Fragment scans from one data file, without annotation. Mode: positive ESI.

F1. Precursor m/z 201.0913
84.960|1000,
89.061|109,
133.087|43,
183.081|78,
199.077|68,
201.093|146

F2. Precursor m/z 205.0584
84.960|1000,
89.061|109,
133.087|43,
183.081|78,
199.077|68,
201.093|146

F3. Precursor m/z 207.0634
89.061|749,
133.087|292,
173.063|223,
183.081|450,
201.093|1000,
202.095|93

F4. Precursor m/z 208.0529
84.960|1000,
89.061|109,
133.087|53,
171.081|47,
183.082|85,
199.077|72,
201.092|173

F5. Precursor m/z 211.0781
89.061|749,
133.087|292,
173.063|223,
183.081|450,
201.093|1000,
202.095|93,
211.076|312

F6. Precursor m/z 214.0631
133.087|292,
173.063|223,
183.081|450,
187.076|102,
201.093|1000,
202.095|93,
211.076|312

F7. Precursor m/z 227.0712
84.960|1000,
89.061|109,
133.087|53,
171.081|47,
183.082|85,
199.077|72,
201.092|173,
211.076|50,
227.072|50

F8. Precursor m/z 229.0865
133.087|305,
173.063|193,
183.082|491,
187.075|139,
201.092|1000,
202.094|88,
211.076|289,
227.072|287,
229.088|552

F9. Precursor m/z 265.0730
84.960|1000,
89.061|109,
133.087|53,
183.082|85,
199.077|72,
201.092|173,
217.087|83,
229.088|96,
239.039|50,
245.082|157

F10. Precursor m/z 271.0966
84.960|1000,
89.061|109,
133.087|53,
183.082|85,
199.077|80,
201.092|173,
217.087|83,
229.088|96,
239.039|50,
245.082|157

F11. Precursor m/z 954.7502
90.977|1000,
106.951|113,
158.965|281,
216.925|129,
226.953|460,
242.927|70

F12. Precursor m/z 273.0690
84.960|1000,
89.061|109,
133.087|53,
171.081|47,
183.082|90,
199.077|80,
201.092|173,
227.072|50,
229.088|96,
239.039|50

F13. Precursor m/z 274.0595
84.960|1000,
89.061|109,
133.087|53,
171.081|47,
183.082|90,
199.077|80,
201.092|173,
227.072|50,
229.088|96,
239.039|50

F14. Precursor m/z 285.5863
84.960|1000,
89.061|109,
133.087|43,
183.081|78,
201.093|146,
211.076|45,
227.072|41,
229.088|78,
239.039|47

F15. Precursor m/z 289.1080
133.087|305,
173.063|193,
183.082|418,
187.075|139,
201.092|1000,
211.076|289,
227.072|287,
229.088|552,
239.039|289,
289.108|393

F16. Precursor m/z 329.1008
133.087|305,
173.063|193,
183.082|418,
201.092|1000,
211.076|289,
227.072|287,
229.088|552,
239.039|289,
289.108|393,
329.101|821

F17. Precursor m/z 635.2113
89.061|630,
133.087|305,
183.082|491,
199.077|459,
201.092|1000,
217.087|479,
229.088|552,
245.082|904,
289.108|393,
329.101|821

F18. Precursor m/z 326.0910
89.061|630,
133.087|305,
183.082|519,
199.077|459,
201.092|1000,
211.076|289,
229.088|552,
239.039|289,
245.082|812,
289.108|393

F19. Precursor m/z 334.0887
89.061|630,
133.087|305,
183.082|519,
199.077|459,
201.092|1000,
217.087|479,
229.088|552,
245.082|812,
289.108|393,
329.101|821

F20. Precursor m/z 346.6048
84.960|1000,
89.061|109,
183.082|85,
199.077|72,
201.092|173,
217.087|83,
229.088|96,
245.082|157,
289.108|68,
329.101|142

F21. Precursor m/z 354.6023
89.061|630,
183.082|491,
199.077|459,
201.092|1000,
217.087|479,
229.088|552,
245.082|904,
289.108|393,
305.104|342,
329.101|821

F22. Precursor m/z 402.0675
89.061|749,
183.081|537,
199.077|464,
201.093|1000,
217.087|517,
229.088|537,
239.039|323,
245.082|939,
289.108|411,
329.102|815

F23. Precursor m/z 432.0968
89.061|630,
183.082|491,
199.077|459,
201.092|1000,
217.087|479,
229.088|552,
245.082|904,
289.108|393,
329.101|821,
345.095|392

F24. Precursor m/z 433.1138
84.960|1000,
89.061|109,
183.082|85,
199.077|80,
201.092|173,
217.087|83,
229.088|96,
245.082|157,
289.108|68,
329.101|142

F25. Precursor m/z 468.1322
84.960|1000,
89.061|109,
183.081|78,
199.077|68,
201.093|146,
217.087|75,
229.088|78,
245.082|137,
289.108|60,
329.102|119

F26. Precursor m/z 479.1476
84.960|1000,
89.061|109,
183.082|85,
199.077|80,
201.092|173,
217.087|83,
229.088|96,
245.082|157,
289.108|68,
329.101|142

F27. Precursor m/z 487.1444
84.960|1000,
89.061|109,
183.082|85,
199.077|80,
201.092|173,
229.088|96,
245.082|157,
289.108|68,
305.104|59,
329.101|142

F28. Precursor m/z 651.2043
89.061|630,
183.082|519,
199.077|459,
201.092|1000,
217.087|479,
229.088|552,
245.082|812,
289.108|393,
305.104|342,
329.101|821

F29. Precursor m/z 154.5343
84.960|1000,
89.060|112,
133.087|45

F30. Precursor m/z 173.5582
84.960|1000,
89.060|93

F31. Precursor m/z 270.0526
84.960|1000,
89.060|93,
102.128|41

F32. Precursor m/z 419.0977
84.960|1000,
89.060|93,
102.128|41,
183.081|45,
201.092|91,
245.082|72

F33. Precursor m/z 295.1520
84.960|1000

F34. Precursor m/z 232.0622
84.961|1000,
89.061|96

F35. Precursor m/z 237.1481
84.961|1000,
89.061|96

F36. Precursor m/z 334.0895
84.960|1000,
89.060|107,
102.128|44,
153.070|54,
171.082|70,
181.066|208,
199.077|193

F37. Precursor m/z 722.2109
84.960|1000,
89.060|107,
102.128|44,
153.070|54,
171.082|70,
181.066|208,
199.077|193,
345.096|48

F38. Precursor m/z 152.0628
89.060|1000,
97.970|234

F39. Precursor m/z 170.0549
86.097|183,
89.060|1000,
97.970|234,
102.128|402,
153.070|621

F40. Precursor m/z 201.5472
86.097|90,
89.060|492,
97.970|115,
133.086|127,
153.070|305,
171.082|337,
181.066|1000,
185.062|197,
199.077|811

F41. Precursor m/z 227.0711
86.097|90,
89.060|492,
97.970|115,
153.070|305,
171.082|337,
181.066|1000,
185.062|197,
199.077|811,
200.080|80,
227.071|101

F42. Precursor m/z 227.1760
86.097|90,
89.060|492,
97.970|115,
153.070|305,
171.082|337,
181.066|1000,
185.062|197,
199.077|811,
200.080|80

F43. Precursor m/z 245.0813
89.060|492,
97.970|115,
153.070|305,
171.082|337,
181.066|1000,
185.062|197,
199.077|811,
227.071|101,
239.038|144,
245.082|110

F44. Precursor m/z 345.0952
89.060|492,
97.970|115,
153.070|305,
171.082|337,
181.066|1000,
185.062|197,
199.077|811,
239.038|144,
245.082|110,
345.097|249

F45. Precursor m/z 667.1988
84.960|1000,
89.060|113,
102.128|45,
153.070|70,
171.082|78,
181.066|230,
185.062|45,
199.077|186,
345.097|57

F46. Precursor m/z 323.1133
84.960|1000,
89.060|113,
102.128|45,
153.070|70,
171.082|78,
181.066|230,
185.062|45,
199.077|186

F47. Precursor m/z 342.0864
89.060|492,
97.970|115,
102.128|198,
153.070|305,
171.082|337,
181.066|1000,
185.062|197,
199.077|811,
239.038|144,
245.082|110

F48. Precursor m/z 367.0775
84.960|1000,
89.060|113,
153.070|70,
171.082|78,
181.066|230,
185.062|45,
199.077|186,
345.097|57

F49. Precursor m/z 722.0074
84.960|1000,
89.060|113,
102.128|45,
153.070|70,
171.082|78,
181.066|230,
185.062|45,
199.077|186,
345.097|57

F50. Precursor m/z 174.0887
84.960|1000,
89.060|119,
102.129|43,
153.070|60,
171.082|76

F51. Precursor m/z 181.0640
84.960|1000,
89.060|119,
102.129|43,
153.070|60,
171.082|76,
181.066|191

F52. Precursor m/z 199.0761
86.097|72,
89.060|623,
97.970|129,
153.070|312,
171.082|397,
181.066|1000,
185.062|203,
199.077|967

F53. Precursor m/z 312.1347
84.961|1000,
89.061|108

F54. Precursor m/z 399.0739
84.961|1000,
89.061|108,
153.071|55,
171.081|64,
181.066|148,
199.077|137

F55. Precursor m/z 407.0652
84.960|1000,
89.060|119,
102.129|43,
153.070|60,
171.082|76,
181.066|191,
199.077|185,
345.097|48

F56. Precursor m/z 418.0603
89.060|623,
97.970|129,
102.129|225,
153.070|312,
171.082|397,
181.066|1000,
185.062|203,
199.077|967,
239.040|159,
345.097|254

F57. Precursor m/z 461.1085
84.961|1000,
89.061|108

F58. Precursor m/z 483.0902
84.961|1000,
89.061|108,
171.081|64,
181.066|148,
199.077|137

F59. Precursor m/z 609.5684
84.960|1000,
89.060|119,
102.129|43,
153.070|60,
171.082|76,
181.066|191,
199.077|166,
345.097|48

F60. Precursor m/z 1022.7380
90.977|1000,
106.951|113,
158.965|281,
216.925|129,
226.953|460,
242.927|70

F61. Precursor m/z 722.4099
84.960|1000,
89.060|119,
102.129|43,
153.070|60,
171.082|76,
181.066|191,
199.077|192,
345.097|48

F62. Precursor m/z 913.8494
89.060|623,
97.970|129,
153.070|312,
171.082|397,
181.066|1000,
185.062|203,
199.077|967,
239.040|159,
245.083|129,
345.097|254

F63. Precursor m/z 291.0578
86.097|143,
89.061|771,
97.970|146,
133.087|216,
181.066|1000

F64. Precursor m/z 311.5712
84.960|1000,
89.061|101

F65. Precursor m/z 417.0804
84.960|1000,
89.061|101

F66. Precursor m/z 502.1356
84.960|1000,
89.061|101

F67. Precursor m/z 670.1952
84.960|1000,
89.061|101,
171.081|54,
181.066|131,
199.076|110

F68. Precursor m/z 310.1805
84.960|1000,
89.061|107,
181.066|113,
199.077|90

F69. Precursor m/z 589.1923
84.960|1000,
89.061|107

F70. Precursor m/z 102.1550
84.961|1000,
89.060|105

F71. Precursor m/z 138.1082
84.960|1000,
89.060|52

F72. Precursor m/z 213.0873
84.960|1000,
89.060|82

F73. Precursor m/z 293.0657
84.960|1000,
89.060|82,
102.128|45

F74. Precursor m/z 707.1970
86.097|261,
89.060|1000,
133.087|454

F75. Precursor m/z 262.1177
84.960|1000,
102.129|40

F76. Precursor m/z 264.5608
84.960|1000,
89.060|96,
102.128|43

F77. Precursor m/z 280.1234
84.960|1000,
89.060|105,
102.129|40

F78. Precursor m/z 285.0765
84.960|1000,
89.060|96,
102.128|43

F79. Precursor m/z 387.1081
84.960|1000,
89.060|96,
102.128|43

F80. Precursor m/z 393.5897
84.960|1000,
89.060|96,
102.128|43

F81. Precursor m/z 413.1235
84.960|1000,
89.060|105,
102.129|40

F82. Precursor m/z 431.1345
84.960|1000,
89.060|96,
102.128|43

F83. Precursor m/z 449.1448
84.960|1000,
102.128|43

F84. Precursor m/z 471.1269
84.960|1000,
89.060|96,
102.128|43

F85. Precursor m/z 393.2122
84.960|1000,
102.128|44

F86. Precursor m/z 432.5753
84.961|1000,
89.060|90,
102.129|43,
401.091|73

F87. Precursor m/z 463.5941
84.961|1000,
89.060|90,
102.129|43,
401.091|73

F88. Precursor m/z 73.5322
57.071|1000

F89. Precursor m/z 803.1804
84.961|1000,
89.060|90,
102.129|43,
401.091|73,
785.183|44,
803.191|155

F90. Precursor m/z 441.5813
84.961|1000,
89.060|93,
102.129|43,
401.091|71

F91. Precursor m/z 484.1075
84.961|1000,
89.060|93,
102.129|43,
401.091|71

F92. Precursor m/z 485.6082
89.060|1000,
401.091|760

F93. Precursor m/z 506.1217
89.060|1000,
401.091|760

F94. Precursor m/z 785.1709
84.961|1000,
89.060|93,
102.129|43,
401.091|71,
785.182|44

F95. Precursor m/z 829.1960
84.961|1000,
89.060|93,
102.129|43,
401.091|71,
785.182|44,
803.190|142

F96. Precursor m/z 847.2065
84.961|1000,
89.060|93,
102.129|43,
401.091|71,
785.182|44,
803.190|142

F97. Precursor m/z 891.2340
89.060|657,
401.091|499,
785.182|312,
803.190|1000

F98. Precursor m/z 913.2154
89.060|581,
401.091|475,
785.183|286,
803.191|1000

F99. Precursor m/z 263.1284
90.062|1000

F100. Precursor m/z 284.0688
84.960|1000,
89.061|90
